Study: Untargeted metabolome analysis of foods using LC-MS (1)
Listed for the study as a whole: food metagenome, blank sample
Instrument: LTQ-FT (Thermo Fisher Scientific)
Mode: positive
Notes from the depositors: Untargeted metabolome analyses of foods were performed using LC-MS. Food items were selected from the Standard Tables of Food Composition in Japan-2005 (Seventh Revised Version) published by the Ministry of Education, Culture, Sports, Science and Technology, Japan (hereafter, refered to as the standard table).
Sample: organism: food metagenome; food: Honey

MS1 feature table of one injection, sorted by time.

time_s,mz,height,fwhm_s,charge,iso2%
3214,992.539,4.0e4,18,1,-
3214,601.274,1.7e4,26,-,-
3214,997.499,1.5e4,16,-,-
3214,813.461,1.5e4,14,-,-
3214,489.357,1.3e4,14,-,-
3214,1125.846,6.6e3,19,-,-
3217,428.207,1.0e4,19,-,-
3217,225.148,8.1e3,48,-,-
3217,563.837,7.2e3,37,-,-
3217,216.122,4.2e3,22,-,-
3220,241.144,4.5e3,19,-,-
3223,331.153,9.4e3,10,-,-
3223,405.097,4.9e3,32,-,-
3225,327.118,4.7e3,79,-,-
3227,220.557,6.2e3,32,-,-
3233,342.140,9.0e3,123,-,-
3237,381.180,4.3e4,19,-,-
3237,630.281,2.6e4,24,1,-
3237,341.137,2.2e4,19,-,-
3237,959.671,1.5e4,38,-,-
3237,435.092,1.3e4,29,-,-
3237,325.212,5.2e3,32,-,-
3240,519.211,1.4e4,29,-,-
3240,396.256,9.2e3,45,-,-
3243,337.084,4.1e4,26,-,-
3243,605.237,3.8e4,24,1,-
3243,659.156,2.6e4,21,-,-
3243,843.094,2.4e4,120,-,-
3243,967.423,1.7e4,41,-,-
3243,517.714,1.6e4,158,-,-
3243,1127.631,1.2e4,61,-,-
3243,597.150,1.0e4,25,-,-
3243,482.099,7.6e3,26,-,-
3243,378.246,7.3e3,26,-,-
3246,401.216,6.7e4,21,1,-
3246,425.174,5.0e4,17,-,-
3246,600.270,4.7e4,25,-,-
3246,439.163,3.8e4,21,-,-
3246,296.057,3.8e4,26,-,-
3246,619.227,3.7e4,21,-,-
3246,405.133,2.5e4,32,-,-
3246,612.644,2.0e4,80,-,-
3246,451.289,2.0e4,26,-,-
3246,962.239,1.8e4,61,-,-
3246,562.071,1.8e4,128,-,-
3246,562.950,1.7e4,90,-,-
3246,747.078,1.7e4,22,-,-
3246,748.639,1.6e4,83,-,-
3246,655.239,1.6e4,14,-,-
3246,516.970,1.6e4,35,-,-
3246,635.202,1.6e4,24,-,-
3246,445.180,1.5e4,17,-,-
3246,360.149,1.5e4,36,-,-
3246,267.158,1.5e4,19,-,-
3246,658.148,1.4e4,17,-,-
3246,310.117,1.2e4,17,-,-
3246,610.563,1.2e4,134,-,-
3246,440.264,1.2e4,13,-,-
3246,396.259,8.6e3,91,-,-
3246,392.228,6.8e3,94,-,-
3250,454.127,4.6e4,21,-,-
3250,688.108,2.6e4,26,-,-
3250,634.190,2.2e4,23,-,-
3250,677.018,1.6e4,35,-,-
3250,660.290,1.2e4,29,-,-
3250,615.791,1.0e4,36,-,-
3250,1122.337,1.0e4,85,-,-
3250,522.199,9.8e3,24,-,-
3250,242.138,8.1e3,21,-,-
3254,434.087,4.9e4,13,-,-
3254,978.179,2.1e4,21,-,-
3254,690.108,1.6e4,13,-,-
3254,300.096,1.2e4,34,-,-
3254,225.148,7.8e3,40,-,-
3257,1120.598,1.3e4,86,-,-
3264,712.424,2.0e4,12,1,-
3267,321.166,7.7e3,14,-,-
3267,195.087,5.5e3,52,-,-
3267,283.262,4.5e3,22,-,-
3269,518.460,5.3e3,21,-,-
3275,187.133,3.5e4,19,-,-
3278,335.148,2.5e4,23,-,-
3278,329.230,1.0e4,19,-,-
3281,454.185,4.7e4,18,1,-
3281,978.436,3.4e4,15,1,-
3281,545.215,1.6e4,18,-,-
3281,747.084,1.3e4,71,-,-
3281,352.175,1.2e4,17,-,-
3281,580.254,7.4e3,15,-,-
3281,357.132,7.3e3,18,-,-
3284,296.128,2.9e4,20,1,-
3284,365.119,6.8e3,20,-,-
3287,385.091,2.0e4,82,-,-
3287,360.163,1.5e4,14,-,-
3287,386.123,1.3e4,17,-,-
3287,368.227,8.4e3,26,-,-
3287,343.136,8.1e3,20,-,-
3290,333.191,1.1e4,20,-,-
3290,290.075,1.1e4,128,-,-
3290,179.538,7.2e3,18,-,-
3290,292.061,4.6e3,14,-,-
3292,631.283,6.7e3,17,-,-
3295,220.557,7.7e3,51,-,-
3295,385.220,7.4e3,26,-,-
3298,600.269,3.8e4,37,1,-
3298,361.223,7.1e3,51,-,-
3298,371.224,6.6e3,58,-,-
3301,441.201,1.4e4,27,-,-
3301,311.073,4.8e3,36,-,-
3304,287.221,6.8e3,69,-,-
3308,661.293,6.3e3,24,-,-
3308,332.206,4.5e3,48,-,-
3312,519.210,1.2e4,56,-,-
3312,1124.110,1.2e4,53,-,-
3312,332.111,1.1e4,18,-,-
3312,1120.595,9.2e3,28,-,-
3315,847.071,8.7e3,11,-,-
3317,612.642,1.6e4,45,-,-
3317,695.197,1.1e4,29,-,-
3317,677.023,1.0e4,34,-,-
3317,561.190,8.7e3,48,-,-
3317,563.831,7.8e3,90,-,-
3317,325.213,5.7e3,90,-,-
3320,562.950,1.5e4,111,-,-
3322,750.201,1.5e4,27,-,-
3325,225.148,1.5e4,25,-,-
3325,277.092,4.2e3,33,-,-
3329,356.112,4.6e4,20,-,-
3329,333.190,2.5e4,20,-,-
3329,414.044,2.2e4,23,-,-
3332,327.118,5.8e3,17,-,-
3332,410.238,5.6e3,65,-,-
3334,535.326,5.1e4,17,1,-
3334,577.204,2.4e4,20,-,-
3334,406.279,1.1e4,26,-,-
3337,697.377,2.9e4,17,-,-
3340,453.336,6.6e4,14,1,-
3340,835.441,2.9e4,17,1,-
3340,530.383,2.7e4,14,-,-
3340,471.346,2.6e4,17,1,-
3340,427.214,5.6e3,53,-,-
3342,651.409,3.5e4,14,-,-
3342,615.790,7.3e3,42,-,-
3345,408.179,3.5e4,20,-,-
3345,561.189,9.3e3,25,-,-
3348,645.314,4.6e4,16,1,-
3348,339.100,3.8e4,19,-,-
3348,436.102,3.0e4,27,1,-
3348,459.167,2.9e4,19,-,-
3348,407.148,2.4e4,23,-,-
3348,663.187,1.6e4,19,-,-
3348,429.205,1.2e4,15,-,-
3348,623.259,1.2e4,13,-,-
3348,516.970,9.5e3,73,-,-
3348,662.176,8.9e3,16,-,-
3348,443.196,8.6e3,16,-,-
3348,440.267,7.0e3,54,-,-
3348,376.231,4.8e3,30,-,-
3352,692.141,2.5e4,23,-,-
3352,661.289,1.7e4,26,-,-
3352,691.134,1.4e4,19,-,-
3352,748.637,1.2e4,30,-,-
3352,1124.112,9.6e3,41,-,-
3352,373.184,7.2e3,62,-,-
3352,694.137,7.2e3,17,-,-
3355,187.133,1.3e4,18,-,-
3355,360.150,1.2e4,80,-,-
3355,408.223,8.6e3,32,-,-
3355,1381.079,8.1e3,22,-,-
3355,847.061,7.5e3,50,-,-
3362,577.204,2.3e4,20,-,-
3362,373.241,4.2e3,27,-,-
3367,414.045,3.2e4,20,-,-
3367,622.230,2.8e4,20,-,-
3367,572.248,1.1e4,20,-,-
3367,290.196,6.2e3,42,-,-
3371,660.291,1.9e4,54,-,-
3371,1122.346,8.9e3,50,-,-
3371,392.227,7.9e3,89,-,-
3371,846.060,6.9e3,20,-,-
3371,413.175,5.3e3,36,-,-
3374,441.202,1.9e4,19,-,-
3374,371.224,6.6e3,52,-,-
3378,359.111,9.7e3,19,-,-
3382,385.092,1.6e4,42,-,-
3385,356.149,1.8e4,18,-,-
3388,614.285,4.7e4,35,1,-
3394,498.118,2.6e4,31,-,-
3396,560.321,5.1e4,31,-,-
3396,619.171,1.8e4,29,-,-
3399,847.331,5.1e4,17,-,-
3399,287.125,3.8e4,37,1,-
3399,1080.311,3.8e4,23,-,-
3399,499.124,3.4e4,31,-,-
3399,296.185,3.0e4,29,-,-
3399,765.263,2.8e4,23,-,-
3399,816.173,2.7e4,29,1,-
3399,962.238,2.5e4,28,-,-
3399,614.739,2.3e4,59,-,-
3399,561.193,2.2e4,51,-,-
